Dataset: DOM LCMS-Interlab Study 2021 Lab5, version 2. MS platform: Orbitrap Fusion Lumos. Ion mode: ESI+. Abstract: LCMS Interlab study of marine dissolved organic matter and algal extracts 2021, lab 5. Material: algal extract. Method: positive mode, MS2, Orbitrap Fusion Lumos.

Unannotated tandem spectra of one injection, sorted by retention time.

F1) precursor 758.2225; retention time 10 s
- WEAK [0-8%]: 109.1079 / 201.0339 / 202.8165 / 223.9562 / 317.8273 / 689.5884 / 735.3664
- MEDIUM [8-33%]: 91.0571 / 149.0446 / 167.0553 / 221.0843 / 225.0426 / 239.0948 / 281.0500 / 285.0098 / 344.9765 / 355.0706 / 415.0363 / 429.0884 / 758.2229
- STRONG [33-100%]: 299.0616 / 359.0284 / 503.1079

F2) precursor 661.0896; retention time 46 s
- WEAK [0-8%]: 93.0544 / 177.0337 / 219.0442 / 271.0060 / 307.0058 / 319.0691 / 320.0723 / 325.0165 / 533.0201 / 551.0310 / 569.0414
- MEDIUM [8-33%]: 240.9954 / 283.0060 / 361.0375 / 467.0099 / 661.0883
- STRONG [33-100%]: 343.0270 / 435.0742

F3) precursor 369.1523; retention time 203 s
- WEAK [0-8%]: 70.0648 / 100.0752 / 148.9702 / 152.0701 / 223.0938 / 242.2633 / 248.2484 / 304.1195 / 316.8577 / 327.0804 / 351.1549 / 351.2302
- MEDIUM [8-33%]: 128.1070 / 351.1919
- STRONG [33-100%]: 369.1520

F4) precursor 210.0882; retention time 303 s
- WEAK [0-8%]: 109.1010 / 132.0831 / 144.0287 / 149.0362 / 150.0910 / 151.1117 / 161.0316 / 162.0891 / 164.1069 / 176.0506 / 182.1172 / 192.1016 / 192.1381 / 195.1041
- MEDIUM [8-33%]: 130.0674 / 178.0343
- STRONG [33-100%]: 146.0942 / 177.0584 / 193.0852 / 194.0611 / 210.0879

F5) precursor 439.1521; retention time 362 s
- WEAK [0-8%]: 83.0851 / 86.0963 / 99.9857 / 101.1408 / 109.1010 / 111.8693 / 137.0959 / 162.9550 / 213.1217 / 222.8773 / 222.9010 / 318.7943 / 403.1712 / 421.3060
- MEDIUM [8-33%]: 401.1774
- STRONG [33-100%]: 439.1520

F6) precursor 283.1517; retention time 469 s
- WEAK [0-8%]: 67.0539 / 81.0695 / 93.0695 / 95.0489 / 95.0851 / 105.0697 / 107.0851 / 109.1009 / 119.0488 / 119.0851 / 121.1007 / 125.0957 / 131.0851 / 147.0803 / 163.1111 / 208.8830 / 213.8886 / 218.8676 / 223.1106 / 223.1317 / 231.8993 / 236.8780 / 241.8837 / 251.1280 / 259.8940 / 265.1430 / 265.1787
- STRONG [33-100%]: 283.1512

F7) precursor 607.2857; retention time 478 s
- WEAK [0-8%]: 409.2556 / 431.1887 / 445.2041 / 471.2198 / 569.2931
- MEDIUM [8-33%]: 457.2042 / 553.2977
- STRONG [33-100%]: 571.3085 / 607.2842

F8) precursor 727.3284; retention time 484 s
- MEDIUM [8-33%]: 529.3026
- STRONG [33-100%]: 691.3567 / 727.3339

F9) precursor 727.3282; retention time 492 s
- WEAK [0-8%]: 89.0601 / 93.0711 / 105.0943 / 109.1013 / 125.0962 / 133.0865 / 171.1217 / 197.0529 / 227.1291 / 281.1138 / 350.6862 / 475.8190 / 601.2618 / 607.3511 / 648.5532
- MEDIUM [8-33%]: 137.0462 / 170.1187 / 244.1564 / 313.2753 / 314.2794 / 482.3872 / 483.3911 / 529.3038
- STRONG [33-100%]: 691.3569 / 727.3329

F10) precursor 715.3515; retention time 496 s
- WEAK [0-8%]: 89.0601 / 94.8889 / 95.0860 / 95.8918 / 123.0808 / 149.0351 / 212.9325 / 228.9373 / 241.1529 / 313.2764 / 318.8708 / 368.0549 / 382.3777 / 387.2415 / 391.2484 / 415.2735 / 419.2323 / 429.2525 / 447.2619 / 455.1072 / 518.6667 / 527.2861 / 670.2298 / 679.2999 / 711.1070
- MEDIUM [8-33%]: 137.0466 / 553.3027
- STRONG [33-100%]: 715.3582

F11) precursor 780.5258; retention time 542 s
- WEAK [0-8%]: 308.2217 / 364.2478 / 382.2584
- MEDIUM [8-33%]: 290.2112 / 311.2577
- STRONG [33-100%]: 618.4719 / 780.5239

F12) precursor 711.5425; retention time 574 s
- WEAK [0-8%]: 95.0860 / 109.1018 / 135.1177 / 279.2339 / 415.2745 / 433.2845 / 675.3638
- MEDIUM [8-33%]: 415.3102
- STRONG [33-100%]: 137.0467 / 711.5479

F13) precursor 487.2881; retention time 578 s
- MEDIUM [8-33%]: 79.0541
- STRONG [33-100%]: 81.0697 / 83.0853 / 89.0593 / 95.0854 / 105.0699 / 107.0854 / 109.0645 / 109.1010 / 111.0803 / 119.0854 / 121.1010 / 123.0802 / 125.0961 / 127.0754 / 131.0853 / 133.1009 / 139.0750 / 149.0965 / 163.1117 / 181.1222 / 215.1984 / 222.0763 / 225.8257 / 456.2390 / 470.2563 / 470.2917 / 470.3267

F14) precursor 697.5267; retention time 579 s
- WEAK [0-8%]: 81.0696 / 95.0853 / 109.1011 / 125.0959 / 251.2004 / 291.1931 / 387.2391 / 419.2650 / 510.2748
- MEDIUM [8-33%]: 415.3062 / 429.1727 / 509.2714
- STRONG [33-100%]: 137.0456 / 697.5250

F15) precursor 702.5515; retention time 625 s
- WEAK [0-8%]: 81.0701 / 85.0287 / 95.0859 / 97.1016 / 102.0554 / 109.1017 / 113.0238 / 131.0346 / 172.0615 / 232.0828 / 240.2701 / 254.2861 / 284.2695 / 308.2970 / 367.3104 / 438.3247 / 494.4969 / 554.5186 / 684.5463
- MEDIUM [8-33%]: 155.0348 / 173.0455 / 266.2860 / 326.3076 / 456.3353 / 512.5075
- STRONG [33-100%]: 284.2967 / 474.3462 / 702.5568

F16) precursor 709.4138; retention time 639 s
- WEAK [0-8%]: 87.0397 / 89.0598 / 126.9714 / 133.0864 / 138.0096 / 177.1135 / 244.3082 / 285.7628 / 455.1911 / 495.2951 / 558.8299 / 567.8726
- MEDIUM [8-33%]: 673.4346
- STRONG [33-100%]: 709.4193

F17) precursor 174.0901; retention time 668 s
- WEAK [0-8%]: 52.0181 / 79.0414 / 93.0445 / 105.0445 / 134.0712 / 147.0790 / 159.0664
- MEDIUM [8-33%]: 65.0258 / 106.0523 / 132.0555
- STRONG [33-100%]: 92.0367 / 133.0633 / 174.0899

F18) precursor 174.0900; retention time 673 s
- WEAK [0-8%]: 52.0181 / 79.0414 / 134.0711 / 159.0664
- MEDIUM [8-33%]: 65.0258 / 106.0523 / 132.0555 / 147.0789
- STRONG [33-100%]: 92.0367 / 133.0633 / 174.0899

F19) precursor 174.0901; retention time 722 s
- WEAK [0-8%]: 52.0181 / 147.0790 / 159.0665
- MEDIUM [8-33%]: 65.0258 / 106.0523 / 132.0555
- STRONG [33-100%]: 92.0367 / 133.0633 / 174.0899

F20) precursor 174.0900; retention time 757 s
- WEAK [0-8%]: 52.0181 / 147.0790 / 159.0665
- MEDIUM [8-33%]: 65.0258 / 106.0524 / 132.0555
- STRONG [33-100%]: 92.0367 / 133.0633 / 174.0899

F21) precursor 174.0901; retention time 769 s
- WEAK [0-8%]: 52.0181 / 134.0712 / 159.0666
- MEDIUM [8-33%]: 65.0258 / 106.0524 / 132.0555 / 147.0790
- STRONG [33-100%]: 92.0367 / 133.0633 / 174.0900

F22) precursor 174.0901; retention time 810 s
- WEAK [0-8%]: 52.0181 / 134.0712 / 147.0789 / 159.0665
- MEDIUM [8-33%]: 65.0258 / 106.0523 / 132.0555
- STRONG [33-100%]: 92.0367 / 133.0633 / 174.0899

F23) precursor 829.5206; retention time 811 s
- WEAK [0-8%]: 313.2727 / 319.2237 / 537.3025
- MEDIUM [8-33%]: 497.3077
- STRONG [33-100%]: 793.5426 / 829.5193

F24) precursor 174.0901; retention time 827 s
- WEAK [0-8%]: 52.0181 / 147.0789
- MEDIUM [8-33%]: 65.0258 / 106.0523 / 132.0555
- STRONG [33-100%]: 92.0367 / 133.0633 / 174.0899

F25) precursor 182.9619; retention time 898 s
- WEAK [0-8%]: 97.9685 / 118.9424 / 159.9691
- MEDIUM [8-33%]: 56.9421 / 72.9369 / 90.9475 / 131.9741 / 141.9584
- STRONG [33-100%]: 113.9636

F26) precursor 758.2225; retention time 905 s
- WEAK [0-8%]: 119.9354 / 121.8672 / 172.1480 / 285.0103 / 291.9939 / 312.6817 / 314.2773 / 341.0172 / 374.6972 / 415.4329 / 432.3523 / 454.6823 / 512.7810 / 587.2656
- MEDIUM [8-33%]: 91.0572 / 149.0446 / 167.0552 / 225.0427 / 239.0946 / 281.0514 / 344.9767 / 355.0698 / 415.0372 / 429.0895 / 503.1082 / 758.2208
- STRONG [33-100%]: 299.0616 / 359.0287

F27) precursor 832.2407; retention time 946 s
- WEAK [0-8%]: 104.9118 / 126.9765 / 152.0552 / 270.8311 / 327.3892
- MEDIUM [8-33%]: 91.0571 / 149.0446 / 167.0551 / 179.2133 / 186.2078 / 221.0840 / 225.0427 / 231.8240 / 281.0502 / 344.9765 / 359.0286 / 373.0789 / 415.0071 / 415.0364 / 429.0876 / 702.1617
- STRONG [33-100%]: 239.0947 / 285.0091 / 299.0615 / 355.0697

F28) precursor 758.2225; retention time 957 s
- WEAK [0-8%]: 102.1154 / 143.0937 / 145.9169 / 165.0720 / 221.0841 / 223.1723 / 285.0091 / 320.0597 / 358.0173 / 493.9019 / 527.1708
- MEDIUM [8-33%]: 91.0572 / 149.0447 / 167.0551 / 225.0428 / 239.0948 / 281.0508 / 295.1024 / 344.9760 / 355.0702 / 415.0370 / 429.0887 / 503.1077 / 758.2241
- STRONG [33-100%]: 299.0616 / 359.0286

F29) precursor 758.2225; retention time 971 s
- WEAK [0-8%]: 100.9963 / 114.9368 / 118.0290 / 133.9307 / 198.1835 / 198.1937 / 322.1149 / 330.2764 / 359.0690 / 400.9558 / 504.7649
- MEDIUM [8-33%]: 91.0571 / 149.0445 / 167.0552 / 221.0841 / 225.0430 / 239.0948 / 281.0510 / 285.0092 / 341.0164 / 344.9764 / 355.0698 / 415.0370 / 429.0892 / 758.2235
- STRONG [33-100%]: 299.0615 / 359.0284 / 503.1078

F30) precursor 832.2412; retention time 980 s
- WEAK [0-8%]: 97.1128 / 103.9408 / 119.9700 / 149.0445 / 205.2252 / 264.9212 / 373.0823 / 476.1479
- MEDIUM [8-33%]: 91.0571 / 167.0553 / 221.0838 / 225.0430 / 281.0509 / 283.0312 / 285.0093 / 344.9771 / 359.0280 / 415.0381 / 418.9959
- STRONG [33-100%]: 239.0947 / 299.0617 / 355.0700

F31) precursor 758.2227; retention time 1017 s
- WEAK [0-8%]: 90.1157 / 91.0572 / 93.0010 / 97.8702 / 121.8501 / 147.9997 / 163.1734 / 221.0845 / 250.8730 / 341.0175 / 374.4188 / 412.6698 / 477.1797 / 706.6984 / 726.9931
- MEDIUM [8-33%]: 149.0445 / 167.0551 / 225.0428 / 239.0947 / 281.0504 / 344.9760 / 355.0702 / 415.0371 / 429.0891 / 503.1071 / 758.2234
- STRONG [33-100%]: 299.0614 / 359.0283
